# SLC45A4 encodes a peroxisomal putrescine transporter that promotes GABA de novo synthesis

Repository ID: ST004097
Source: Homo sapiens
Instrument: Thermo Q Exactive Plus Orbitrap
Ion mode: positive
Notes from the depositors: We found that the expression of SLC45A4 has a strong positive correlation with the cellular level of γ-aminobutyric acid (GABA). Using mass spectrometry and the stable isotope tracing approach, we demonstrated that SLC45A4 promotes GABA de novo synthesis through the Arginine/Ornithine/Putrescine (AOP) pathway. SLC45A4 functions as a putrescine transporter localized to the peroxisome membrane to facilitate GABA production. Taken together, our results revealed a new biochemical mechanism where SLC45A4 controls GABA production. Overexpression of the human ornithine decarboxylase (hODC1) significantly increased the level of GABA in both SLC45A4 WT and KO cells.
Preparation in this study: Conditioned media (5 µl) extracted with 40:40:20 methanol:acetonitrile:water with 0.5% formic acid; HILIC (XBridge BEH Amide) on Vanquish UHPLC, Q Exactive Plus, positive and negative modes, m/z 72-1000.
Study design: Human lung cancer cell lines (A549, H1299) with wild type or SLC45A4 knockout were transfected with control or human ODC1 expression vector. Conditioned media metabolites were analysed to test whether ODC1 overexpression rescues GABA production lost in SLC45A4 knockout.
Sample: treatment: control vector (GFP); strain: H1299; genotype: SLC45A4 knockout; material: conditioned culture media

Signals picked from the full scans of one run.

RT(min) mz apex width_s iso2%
0.07 87.092 1.9e5 8 -
0.10 73.077 9.7e4 10 -
0.15 167.154 4.7e4 23 -
0.36 225.029 7.8e4 76 -
0.40 195.161 4.8e4 23 -
0.50 399.178 4.5e4 63 -
0.55 295.158 4.3e4 61 -
0.56 201.976 5.9e4 76 -
0.59 554.906 1.3e5 2 -
0.59 571.933 1.0e5 2 -
0.63 179.118 4.3e4 65 -
0.66 239.089 5.8e4 69 -
0.71 571.932 2.4e5 3 -
0.71 569.937 5.3e4 4 -
0.71 140.068 4.2e4 69 -
0.88 598.914 4.9e4 7 -
0.93 535.883 1.7e5 2 -
0.93 214.988 1.7e5 5 -
0.93 576.911 1.4e5 2 -
0.93 595.934 1.1e5 2 -
1.03 579.909 1.7e5 2 -
1.03 553.913 1.2e5 2 -
1.03 588.959 1.1e5 2 -
1.03 598.914 5.1e4 4 -
1.08 535.884 1.7e5 2 -
1.08 576.911 1.4e5 2 -
1.08 595.935 9.3e4 2 -
1.08 256.014 7.1e4 2 -
1.12 615.941 5.0e4 4 -
1.13 801.552 9.6e4 5 -
1.13 598.915 6.3e4 1 -
1.14 490.345 5.9e4 5 -
1.15 491.292 4.5e4 4 -
1.15 444.380 7.8e4 8 -
1.15 472.327 4.8e4 4 -
1.16 502.318 6.4e4 5 -
1.16 508.319 6.3e4 6 -
1.16 473.318 4.5e4 5 -
1.17 341.317 7.1e4 6 -
1.17 209.154 4.7e4 9 -
